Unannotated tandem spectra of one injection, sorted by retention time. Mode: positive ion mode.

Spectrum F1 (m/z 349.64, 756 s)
71.16 / 0.206
85.19 / 0.173
89.15 / 1.000
133.22 / 0.345
151.25 / 0.122
173.54 / 0.082
195.32 / 0.285
317.53 / 0.081
349.58 / 0.361
349.64 / 0.116

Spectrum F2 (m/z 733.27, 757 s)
87.13 / 0.099
89.15 / 1.000
131.20 / 0.059
133.22 / 0.865
175.27 / 0.045
177.29 / 0.260
221.36 / 0.064
547.88 / 0.583
548.88 / 0.226
733.28 / 0.496

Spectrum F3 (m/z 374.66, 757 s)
95.18 / 0.226
229.42 / 0.194
247.45 / 0.335
275.47 / 0.202
279.51 / 1.000
280.51 / 0.187
293.50 / 0.254
307.53 / 0.193
311.53 / 0.217
325.56 / 0.333

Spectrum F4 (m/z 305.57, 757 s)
71.16 / 0.315
81.15 / 0.293
89.15 / 1.000
97.20 / 0.331
119.20 / 0.303
125.22 / 0.389
151.25 / 0.411
273.46 / 0.529
305.56 / 0.433
305.61 / 0.449

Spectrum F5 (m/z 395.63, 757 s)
81.15 / 0.079
89.15 / 0.073
95.18 / 0.079
109.21 / 0.070
121.22 / 0.064
195.32 / 0.077
363.61 / 0.073
395.61 / 0.145
395.63 / 1.000
395.67 / 0.231

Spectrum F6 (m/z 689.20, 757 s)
87.13 / 0.099
89.15 / 0.991
130.22 / 0.091
133.22 / 1.000
134.22 / 0.064
177.29 / 0.322
221.36 / 0.071
503.81 / 0.763
504.81 / 0.206
689.20 / 0.438

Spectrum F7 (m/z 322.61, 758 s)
71.16 / 0.278
85.19 / 0.223
89.15 / 0.965
133.22 / 0.250
151.25 / 1.000
193.31 / 0.297
263.46 / 0.086
291.48 / 0.306
305.57 / 0.452
322.68 / 0.064

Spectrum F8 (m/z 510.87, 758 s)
71.16 / 0.078
83.17 / 0.082
95.18 / 0.133
109.21 / 0.089
239.47 / 0.323
313.58 / 1.000
314.59 / 0.261
331.61 / 0.354
332.62 / 0.115
401.69 / 0.217

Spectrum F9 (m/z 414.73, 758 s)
71.16 / 0.210
85.19 / 0.112
89.15 / 0.257
121.18 / 0.302
133.22 / 0.145
137.18 / 0.944
165.25 / 0.286
271.42 / 1.000
272.43 / 0.129
397.69 / 0.253

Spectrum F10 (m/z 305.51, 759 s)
81.15 / 0.226
89.15 / 0.545
91.14 / 0.235
119.20 / 0.257
125.22 / 0.212
151.25 / 0.257
273.46 / 0.578
305.51 / 0.224
305.56 / 1.000
305.61 / 0.668

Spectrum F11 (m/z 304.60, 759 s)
81.15 / 0.051
89.15 / 0.093
91.14 / 0.060
97.20 / 0.050
119.20 / 0.070
125.22 / 0.068
145.24 / 0.054
161.26 / 0.059
273.46 / 0.165
304.60 / 1.000

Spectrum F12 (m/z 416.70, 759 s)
85.19 / 0.316
109.21 / 0.238
113.21 / 0.280
125.22 / 0.392
134.20 / 0.914
137.18 / 0.883
251.45 / 0.309
356.61 / 0.433
416.70 / 1.000
416.73 / 0.256

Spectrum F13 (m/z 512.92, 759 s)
89.15 / 0.757
109.21 / 0.079
133.22 / 0.709
173.54 / 0.122
177.29 / 0.196
283.46 / 0.082
327.53 / 1.000
328.53 / 0.215
512.81 / 0.127
512.92 / 0.152

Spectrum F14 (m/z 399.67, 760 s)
71.16 / 0.229
95.18 / 0.208
99.18 / 0.187
103.14 / 0.412
109.21 / 0.234
133.23 / 0.181
149.28 / 0.185
265.48 / 0.651
297.54 / 1.000
298.54 / 0.197

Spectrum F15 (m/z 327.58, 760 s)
81.15 / 0.213
93.16 / 0.149
123.24 / 0.146
141.27 / 0.159
231.44 / 0.146
249.47 / 0.483
277.49 / 1.000
278.50 / 0.123
295.52 / 0.130
309.55 / 0.114

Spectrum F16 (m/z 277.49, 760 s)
67.12 / 0.173
71.16 / 0.200
81.15 / 0.228
93.16 / 0.299
95.18 / 0.207
107.19 / 0.223
121.22 / 0.195
249.47 / 0.300
259.46 / 0.200
277.49 / 1.000

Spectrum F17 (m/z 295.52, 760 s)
57.13 / 0.464
81.15 / 0.389
93.16 / 0.281
95.18 / 0.354
109.21 / 0.318
119.20 / 0.263
249.47 / 0.718
263.46 / 0.257
277.49 / 1.000
295.52 / 0.344

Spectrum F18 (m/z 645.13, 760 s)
87.13 / 0.078
89.15 / 1.000
130.22 / 0.086
133.22 / 0.939
134.22 / 0.060
177.29 / 0.311
221.36 / 0.071
459.74 / 0.934
460.74 / 0.219
645.13 / 0.502

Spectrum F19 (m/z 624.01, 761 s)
95.18 / 0.094
107.19 / 0.099
109.21 / 0.093
173.54 / 0.297
343.45 / 0.846
344.46 / 0.160
575.89 / 0.117
591.93 / 0.101
623.94 / 0.161
624.00 / 1.000

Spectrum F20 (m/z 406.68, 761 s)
81.15 / 0.448
83.17 / 0.417
95.18 / 0.586
109.21 / 0.528
277.49 / 0.446
342.55 / 0.366
357.60 / 0.438
374.60 / 0.408
375.63 / 0.349
406.66 / 1.000

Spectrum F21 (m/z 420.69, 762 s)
81.15 / 0.568
95.18 / 0.808
107.19 / 0.434
109.21 / 0.639
171.31 / 0.460
277.49 / 0.479
309.55 / 0.576
371.59 / 0.617
420.66 / 0.446
420.69 / 1.000

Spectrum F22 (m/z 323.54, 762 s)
67.12 / 0.093
71.16 / 0.107
107.19 / 0.100
165.25 / 0.495
171.27 / 0.115
193.31 / 1.000
203.33 / 0.086
245.43 / 0.097
291.48 / 0.694
292.49 / 0.090

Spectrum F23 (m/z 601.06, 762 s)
87.13 / 0.052
89.15 / 1.000
133.22 / 0.842
134.22 / 0.057
177.29 / 0.265
221.36 / 0.060
371.60 / 0.049
415.67 / 0.955
416.67 / 0.229
601.06 / 0.400

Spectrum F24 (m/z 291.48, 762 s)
67.12 / 0.155
107.19 / 0.186
109.21 / 0.138
165.25 / 1.000
171.27 / 0.143
193.31 / 0.450
245.43 / 0.193
263.46 / 0.119
291.48 / 0.483
291.52 / 0.126

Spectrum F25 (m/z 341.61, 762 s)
69.14 / 0.783
83.17 / 0.380
95.18 / 0.315
97.20 / 0.554
109.21 / 0.367
137.23 / 0.326
155.26 / 0.512
263.50 / 0.552
291.52 / 1.000
327.58 / 0.238

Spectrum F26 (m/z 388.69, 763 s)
69.14 / 0.625
81.15 / 0.427
83.17 / 0.497
95.18 / 0.467
97.20 / 0.814
149.17 / 0.548
243.40 / 0.505
245.47 / 0.661
263.50 / 0.861
327.61 / 1.000

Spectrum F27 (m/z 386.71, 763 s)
81.15 / 0.075
95.18 / 0.113
109.21 / 0.129
123.24 / 0.089
305.51 / 0.228
323.54 / 0.091
337.57 / 0.103
337.61 / 0.153
345.55 / 1.000
346.55 / 0.224

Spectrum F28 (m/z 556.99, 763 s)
89.15 / 0.892
130.22 / 0.078
133.22 / 0.845
134.22 / 0.057
177.29 / 0.253
283.46 / 0.057
327.53 / 0.055
371.60 / 1.000
372.60 / 0.249
556.99 / 0.214

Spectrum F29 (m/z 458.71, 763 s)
95.18 / 0.141
109.21 / 0.138
158.24 / 0.162
191.37 / 0.183
222.26 / 0.136
236.29 / 0.708
380.60 / 0.118
440.68 / 1.000
441.68 / 0.261
458.71 / 0.308

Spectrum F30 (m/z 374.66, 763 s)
223.43 / 0.171
247.45 / 0.123
265.48 / 0.192
275.47 / 0.161
279.51 / 0.218
293.50 / 1.000
294.51 / 0.186
311.53 / 0.762
312.53 / 0.137
325.56 / 0.317

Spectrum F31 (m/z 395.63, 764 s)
69.14 / 0.258
81.15 / 0.280
83.17 / 0.249
95.18 / 0.354
109.21 / 0.288
245.47 / 0.266
263.50 / 0.225
395.61 / 0.330
395.63 / 0.382
395.67 / 1.000

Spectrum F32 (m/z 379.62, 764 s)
69.14 / 0.037
89.15 / 0.122
95.18 / 0.034
109.21 / 0.039
133.22 / 0.072
133.23 / 0.035
173.54 / 0.044
195.32 / 0.242
347.57 / 0.042
379.62 / 1.000

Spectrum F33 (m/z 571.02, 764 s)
89.15 / 0.916
133.22 / 0.883
155.22 / 0.088
177.29 / 0.217
211.34 / 0.093
371.60 / 1.000
372.60 / 0.198
553.98 / 0.183
570.88 / 0.145
571.02 / 0.289

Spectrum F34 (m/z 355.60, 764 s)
85.19 / 0.161
113.21 / 0.131
155.26 / 0.120
179.28 / 0.111
181.30 / 0.325
263.46 / 0.367
291.48 / 1.000
292.49 / 0.167
323.54 / 0.602
324.55 / 0.126

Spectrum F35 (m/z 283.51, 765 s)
67.12 / 0.319
81.15 / 0.362
93.16 / 0.265
95.18 / 0.377
109.21 / 0.304
121.22 / 0.318
125.22 / 0.864
205.40 / 0.253
233.42 / 0.258
251.45 / 1.000

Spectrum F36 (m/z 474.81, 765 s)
95.18 / 0.558
109.21 / 0.632
121.22 / 0.572
269.44 / 0.455
277.49 / 0.458
375.66 / 0.424
393.65 / 0.641
425.71 / 0.535
474.76 / 0.545
474.82 / 1.000

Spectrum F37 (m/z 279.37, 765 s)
81.15 / 0.041
93.16 / 0.032
95.18 / 0.034
201.25 / 0.110
205.40 / 0.029
219.27 / 0.376
237.44 / 0.045
279.37 / 1.000
279.49 / 0.054
279.51 / 0.043

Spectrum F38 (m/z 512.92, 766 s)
89.15 / 0.631
130.22 / 0.063
133.22 / 0.644
134.22 / 0.040
177.29 / 0.181
239.39 / 0.046
283.46 / 0.044
327.53 / 1.000
328.53 / 0.203
512.92 / 0.139

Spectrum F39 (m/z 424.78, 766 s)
89.15 / 0.520
133.22 / 0.434
151.25 / 0.044
177.29 / 0.071
195.32 / 0.052
221.34 / 0.061
239.39 / 1.000
240.39 / 0.076
407.74 / 0.036

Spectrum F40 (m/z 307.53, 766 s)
67.12 / 0.185
71.16 / 0.253
81.15 / 0.261
95.14 / 0.173
95.18 / 0.168
133.23 / 0.164
149.24 / 0.182
177.30 / 0.269
275.47 / 1.000
307.53 / 0.626

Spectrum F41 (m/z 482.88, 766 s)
71.16 / 0.069
89.15 / 0.693
109.21 / 0.095
130.22 / 0.069
133.22 / 0.520
177.29 / 0.194
283.46 / 1.000
284.46 / 0.141
465.84 / 0.146
482.88 / 0.063

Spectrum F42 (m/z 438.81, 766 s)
71.16 / 0.060
89.15 / 0.529
95.18 / 0.056
109.21 / 0.067
133.22 / 0.423
173.54 / 0.068
177.29 / 0.079
239.39 / 1.000
240.39 / 0.072
421.77 / 0.183

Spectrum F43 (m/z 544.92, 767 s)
81.15 / 0.500
95.18 / 0.528
107.19 / 0.493
109.21 / 0.589
133.23 / 0.484
183.28 / 0.533
203.33 / 0.471
291.48 / 0.433
323.54 / 0.573
544.87 / 1.000

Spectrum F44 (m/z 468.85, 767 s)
89.15 / 0.648
130.22 / 0.065
133.22 / 0.484
177.29 / 0.152
195.32 / 0.044
239.39 / 0.043
283.46 / 1.000
284.46 / 0.132
451.81 / 0.041
468.85 / 0.047

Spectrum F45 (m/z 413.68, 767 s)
95.18 / 0.046
109.21 / 0.054
173.54 / 0.058
191.37 / 0.053
319.58 / 0.221
320.58 / 0.048
331.56 / 0.073
349.62 / 0.326
350.62 / 0.060
413.68 / 1.000

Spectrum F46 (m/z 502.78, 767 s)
81.15 / 0.048
95.18 / 0.071
109.21 / 0.060
202.27 / 0.047
277.49 / 0.063
309.55 / 0.048
378.53 / 0.050
470.72 / 0.146
471.73 / 0.052
502.78 / 1.000

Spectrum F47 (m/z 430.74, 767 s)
95.18 / 0.140
175.19 / 0.167
289.50 / 0.256
303.53 / 0.182
321.56 / 0.206
331.56 / 1.000
332.56 / 0.184
363.61 / 0.700
381.64 / 0.197
430.75 / 0.334

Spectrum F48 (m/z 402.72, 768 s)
95.18 / 0.624
109.21 / 0.855
129.15 / 1.000
157.17 / 0.504
185.26 / 0.654
203.33 / 0.629
303.53 / 0.580
307.57 / 0.674
321.56 / 0.528
353.62 / 0.606

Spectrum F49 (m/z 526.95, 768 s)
71.16 / 0.094
89.15 / 0.946
133.22 / 0.923
177.29 / 0.257
327.53 / 1.000
328.53 / 0.196
509.91 / 0.188
510.92 / 0.098
526.84 / 0.089
526.95 / 0.227

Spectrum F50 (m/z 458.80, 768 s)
95.18 / 0.495
109.21 / 0.589
121.22 / 0.489
139.21 / 0.404
167.24 / 0.643
333.61 / 0.387
361.63 / 1.000
393.69 / 0.557
411.68 / 0.458
411.72 / 0.992

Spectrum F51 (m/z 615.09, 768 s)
89.15 / 1.000
133.22 / 0.886
173.54 / 0.251
177.29 / 0.271
415.67 / 0.796
416.67 / 0.157
487.82 / 0.106
598.05 / 0.188
614.95 / 0.106
615.09 / 0.548

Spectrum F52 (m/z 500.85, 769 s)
81.15 / 0.767
89.15 / 0.924
109.21 / 0.909
121.22 / 0.884
123.24 / 0.836
243.34 / 0.720
277.49 / 0.849
309.55 / 0.801
500.76 / 0.698
500.80 / 1.000

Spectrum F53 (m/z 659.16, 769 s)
87.13 / 0.116
89.15 / 1.000
133.22 / 0.891
173.55 / 0.146
177.29 / 0.311
221.36 / 0.084
459.74 / 0.646
460.74 / 0.099
642.12 / 0.119
659.16 / 0.508

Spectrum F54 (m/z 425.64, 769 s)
89.15 / 0.730
90.15 / 0.181
133.22 / 0.573
134.22 / 0.197
151.25 / 0.049
177.29 / 0.072
239.39 / 1.000
240.39 / 0.811
408.75 / 0.054
425.64 / 0.079

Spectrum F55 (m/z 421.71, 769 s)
81.15 / 0.194
95.18 / 0.196
109.21 / 0.357
121.22 / 0.178
135.25 / 0.185
248.45 / 0.211
277.49 / 0.245
309.55 / 0.196
421.67 / 0.455
421.71 / 1.000

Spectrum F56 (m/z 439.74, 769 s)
81.15 / 0.151
89.15 / 0.156
95.14 / 0.345
109.21 / 1.000
137.20 / 0.212
141.23 / 0.184
159.27 / 0.146
169.25 / 0.447
193.35 / 0.197
239.39 / 0.160

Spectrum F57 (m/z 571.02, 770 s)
89.15 / 1.000
133.22 / 0.783
155.22 / 0.163
173.55 / 0.183
177.29 / 0.306
371.60 / 0.977
372.60 / 0.197
553.98 / 0.167
570.87 / 0.361
571.02 / 0.370

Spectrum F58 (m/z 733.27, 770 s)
85.19 / 0.091
89.15 / 1.000
133.22 / 0.905
173.54 / 0.080
177.29 / 0.255
547.88 / 0.281
548.88 / 0.144
716.23 / 0.148
717.24 / 0.100
733.28 / 0.511

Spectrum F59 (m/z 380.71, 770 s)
89.15 / 0.521
107.18 / 0.044
130.22 / 0.049
133.22 / 0.318
151.25 / 0.062
177.29 / 0.062
195.32 / 1.000
196.32 / 0.087
293.58 / 0.053
363.67 / 0.028

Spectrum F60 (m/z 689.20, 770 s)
85.19 / 0.095
87.13 / 0.101
89.15 / 1.000
133.22 / 0.808
173.54 / 0.118
177.29 / 0.294
503.81 / 0.193
672.16 / 0.249
673.17 / 0.158
689.20 / 0.533

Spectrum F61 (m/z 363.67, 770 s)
71.16 / 0.074
89.15 / 1.000
107.18 / 0.075
133.22 / 0.485
151.25 / 0.214
177.29 / 0.066
195.32 / 0.929
196.32 / 0.093
331.56 / 0.057
363.61 / 0.372

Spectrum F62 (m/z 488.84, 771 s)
81.15 / 0.693
95.18 / 0.831
109.21 / 1.000
121.22 / 0.792
125.22 / 0.767
135.25 / 0.699
251.45 / 0.678
277.49 / 0.813
421.75 / 0.928
439.74 / 0.854

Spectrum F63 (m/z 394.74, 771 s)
69.14 / 0.232
71.16 / 0.234
89.15 / 0.589
95.18 / 0.267
133.22 / 0.330
195.32 / 1.000
245.47 / 0.270
263.50 / 0.233
377.70 / 0.366
394.66 / 0.216

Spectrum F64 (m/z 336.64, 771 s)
59.11 / 0.061
71.16 / 0.076
73.10 / 0.112
85.19 / 0.054
89.15 / 0.646
117.17 / 0.195
133.22 / 0.135
151.25 / 1.000
277.49 / 0.067
305.51 / 0.203

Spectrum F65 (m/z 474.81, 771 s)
81.15 / 0.361
95.18 / 0.449
109.21 / 0.571
251.45 / 0.975
269.44 / 0.506
283.51 / 1.000
375.66 / 0.317
393.65 / 0.494
425.71 / 0.377
474.82 / 0.816

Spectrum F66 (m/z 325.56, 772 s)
69.14 / 0.270
81.15 / 0.382
95.18 / 0.397
109.21 / 0.342
121.22 / 0.277
173.54 / 0.297
265.48 / 0.688
275.47 / 0.330
293.50 / 0.743
325.50 / 1.000

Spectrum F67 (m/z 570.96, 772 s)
87.13 / 0.103
89.15 / 1.000
133.22 / 0.945
177.29 / 0.315
371.60 / 0.879
372.60 / 0.195
553.98 / 0.185
554.98 / 0.105
570.88 / 0.136
571.02 / 0.288

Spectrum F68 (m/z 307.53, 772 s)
67.12 / 0.179
81.15 / 0.177
97.20 / 0.211
107.16 / 0.318
107.19 / 0.375
109.21 / 0.183
125.22 / 0.313
149.24 / 0.427
203.33 / 0.421
275.47 / 1.000

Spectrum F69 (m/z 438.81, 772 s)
71.16 / 0.132
85.19 / 0.073
89.15 / 0.620
109.21 / 0.084
133.22 / 0.548
177.29 / 0.100
239.39 / 1.000
240.39 / 0.087
421.77 / 0.342
422.77 / 0.066

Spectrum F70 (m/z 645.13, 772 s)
89.15 / 1.000
90.15 / 0.197
117.21 / 0.102
133.22 / 0.771
134.22 / 0.182
177.29 / 0.266
459.74 / 0.154
460.74 / 0.295
629.10 / 0.486
630.10 / 0.126

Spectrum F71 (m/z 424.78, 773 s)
89.15 / 0.514
130.22 / 0.049
133.22 / 0.433
134.22 / 0.020
151.25 / 0.044
177.29 / 0.078
195.32 / 0.042
239.39 / 1.000
240.39 / 0.083
407.74 / 0.052

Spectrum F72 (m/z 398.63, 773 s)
81.15 / 0.081
95.18 / 0.168
109.21 / 0.139
121.22 / 0.105
149.17 / 0.085
297.54 / 0.112
354.59 / 0.290
362.57 / 0.096
380.60 / 0.226
398.63 / 1.000

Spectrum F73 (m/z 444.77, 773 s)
95.18 / 0.490
109.21 / 1.000
133.23 / 0.517
151.26 / 0.669
155.22 / 0.427
183.32 / 0.518
201.35 / 0.784
211.34 / 0.506
347.60 / 0.761
379.66 / 0.417

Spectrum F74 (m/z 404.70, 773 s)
97.20 / 0.231
107.19 / 0.136
125.22 / 0.379
135.25 / 0.233
153.28 / 0.249
189.30 / 0.187
203.33 / 1.000
217.36 / 0.260
231.39 / 0.617
373.63 / 0.407

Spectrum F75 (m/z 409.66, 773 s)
81.15 / 0.052
95.18 / 0.060
109.21 / 0.054
169.29 / 0.047
195.32 / 0.054
209.36 / 0.074
279.51 / 0.145
311.57 / 0.082
409.66 / 1.000
409.70 / 0.055

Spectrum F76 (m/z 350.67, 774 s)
71.16 / 0.493
85.19 / 0.307
89.15 / 0.595
109.21 / 0.073
133.22 / 0.167
151.25 / 1.000
291.52 / 0.097
319.54 / 0.204
333.63 / 0.319
334.64 / 0.069

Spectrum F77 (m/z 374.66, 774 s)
95.18 / 0.105
111.15 / 0.117
121.22 / 0.097
237.46 / 0.199
265.48 / 0.249
275.47 / 0.145
293.50 / 0.424
311.53 / 1.000
312.53 / 0.196
325.56 / 0.271

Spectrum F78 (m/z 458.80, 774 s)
95.18 / 0.194
109.21 / 0.220
277.49 / 0.156
309.55 / 0.153
331.59 / 0.284
359.61 / 0.453
377.64 / 0.381
391.67 / 0.480
409.70 / 0.293
458.72 / 1.000

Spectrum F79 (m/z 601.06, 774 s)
85.19 / 0.133
89.15 / 1.000
133.22 / 0.688
177.29 / 0.269
257.50 / 0.089
301.57 / 0.079
415.67 / 0.265
584.02 / 0.366
585.03 / 0.187
601.06 / 0.418

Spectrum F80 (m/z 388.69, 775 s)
81.15 / 0.437
95.18 / 0.487
109.21 / 0.287
261.48 / 0.514
279.51 / 0.356
289.50 / 0.605
293.54 / 1.000
307.53 / 0.838
325.56 / 0.564
339.59 / 0.650

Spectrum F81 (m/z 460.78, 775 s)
81.15 / 0.393
109.21 / 0.385
151.26 / 0.687
247.38 / 0.640
277.49 / 0.909
279.44 / 0.596
291.52 / 0.462
297.46 / 0.566
309.55 / 1.000
311.49 / 0.403

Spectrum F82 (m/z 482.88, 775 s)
71.16 / 0.104
85.19 / 0.074
89.15 / 0.811
133.22 / 0.638
177.29 / 0.210
283.46 / 1.000
284.46 / 0.141
465.84 / 0.261
466.84 / 0.089
482.88 / 0.099

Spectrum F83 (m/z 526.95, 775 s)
71.16 / 0.094
89.15 / 0.959
133.22 / 0.912
173.55 / 0.102
177.29 / 0.248
327.53 / 1.000
328.53 / 0.218
509.91 / 0.166
510.91 / 0.112
526.95 / 0.185

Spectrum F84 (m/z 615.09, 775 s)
89.15 / 1.000
133.22 / 0.914
177.29 / 0.312
221.36 / 0.068
415.67 / 0.975
416.67 / 0.219
598.05 / 0.099
599.06 / 0.061
614.98 / 0.061
615.09 / 0.475

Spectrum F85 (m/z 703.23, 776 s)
87.13 / 0.095
89.15 / 1.000
130.22 / 0.088
133.22 / 0.870
173.54 / 0.117
173.55 / 0.188
177.29 / 0.337
503.81 / 0.622
504.81 / 0.209
703.24 / 0.539

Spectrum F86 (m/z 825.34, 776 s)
125.22 / 0.101
155.26 / 0.129
173.54 / 0.264
251.45 / 0.172
313.58 / 0.562
314.59 / 0.161
325.56 / 0.310
326.56 / 0.099
564.03 / 1.000
565.03 / 0.827

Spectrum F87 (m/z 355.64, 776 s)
69.14 / 0.240
81.15 / 0.205
95.18 / 0.395
109.21 / 0.295
135.25 / 0.245
177.34 / 0.199
305.55 / 1.000
323.58 / 0.243
338.52 / 0.261
355.63 / 0.979

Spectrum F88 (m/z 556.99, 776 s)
85.19 / 0.147
89.15 / 1.000
130.22 / 0.093
133.22 / 0.769
177.29 / 0.253
257.50 / 0.117
371.60 / 0.329
539.95 / 0.521
540.96 / 0.270
556.99 / 0.413

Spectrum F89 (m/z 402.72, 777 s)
81.15 / 0.566
95.18 / 0.770
109.21 / 0.505
123.24 / 0.418
217.41 / 0.578
235.44 / 0.526
307.57 / 1.000
321.56 / 0.451
335.59 / 0.420
353.62 / 0.947

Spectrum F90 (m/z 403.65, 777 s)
69.14 / 0.741
81.15 / 0.616
95.18 / 0.634
111.19 / 0.688
129.22 / 0.625
143.21 / 0.755
157.24 / 0.616
175.27 / 0.685
217.41 / 1.000
235.44 / 0.733

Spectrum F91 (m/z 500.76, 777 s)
81.15 / 0.054
95.18 / 0.072
109.21 / 0.060
123.20 / 0.050
277.49 / 0.064
296.37 / 0.126
309.55 / 0.067
468.70 / 0.076
500.76 / 1.000
500.80 / 0.053

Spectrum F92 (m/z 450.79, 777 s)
83.17 / 0.050
168.20 / 0.081
173.33 / 0.049
201.31 / 0.057
215.34 / 1.000
216.35 / 0.088
243.40 / 0.341
289.45 / 0.208
321.51 / 0.046
450.74 / 0.065

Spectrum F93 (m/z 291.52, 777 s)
81.15 / 0.147
93.16 / 0.266
95.18 / 0.229
107.19 / 0.219
119.20 / 0.160
121.22 / 0.240
135.25 / 0.143
263.50 / 0.194
291.48 / 0.164
291.52 / 1.000

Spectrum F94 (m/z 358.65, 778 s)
81.15 / 0.170
95.18 / 0.197
109.21 / 0.155
133.23 / 0.166
231.44 / 0.153
259.46 / 0.159
277.49 / 0.226
291.52 / 0.738
309.55 / 0.238
358.70 / 1.000

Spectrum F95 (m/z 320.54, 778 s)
89.15 / 0.089
173.54 / 0.068
219.27 / 0.068
260.46 / 0.306
270.45 / 0.061
279.37 / 0.284
288.48 / 1.000
289.49 / 0.102
320.54 / 0.928
320.61 / 0.324

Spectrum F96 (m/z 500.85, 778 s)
81.15 / 0.128
95.18 / 0.142
107.19 / 0.106
109.21 / 0.145
121.22 / 0.103
123.24 / 0.099
277.49 / 0.109
296.37 / 0.091
500.76 / 1.000
500.80 / 0.093

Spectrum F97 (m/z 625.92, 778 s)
173.54 / 0.099
465.69 / 0.049
552.82 / 0.176
553.82 / 0.062
579.87 / 0.042
581.89 / 0.236
582.89 / 0.100
607.98 / 0.045
608.98 / 0.047
625.92 / 1.000

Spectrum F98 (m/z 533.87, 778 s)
81.15 / 0.148
95.18 / 0.141
109.21 / 0.236
121.22 / 0.131
127.24 / 0.120
135.25 / 0.122
173.54 / 0.317
485.77 / 0.149
533.81 / 0.848
533.87 / 1.000

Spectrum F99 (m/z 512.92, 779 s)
71.16 / 0.163
85.19 / 0.145
89.15 / 1.000
133.22 / 0.820
177.29 / 0.242
327.53 / 0.530
328.53 / 0.111
495.88 / 0.564
496.89 / 0.294
512.92 / 0.266

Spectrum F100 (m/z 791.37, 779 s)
89.15 / 0.823
133.22 / 1.000
134.22 / 0.164
173.54 / 0.415
173.55 / 0.677
177.29 / 0.216
178.29 / 0.135
591.95 / 0.271
592.95 / 0.551
777.89 / 0.138

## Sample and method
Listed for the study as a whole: Synechococcus, environmental samples
Acquired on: Orbitrap ID-X
Method: Orbitrap ID-X, positive mode, MS2
Extract: PPL solid-phase extraction
Project: DOM Interlab-LCMS 2021 - lab13
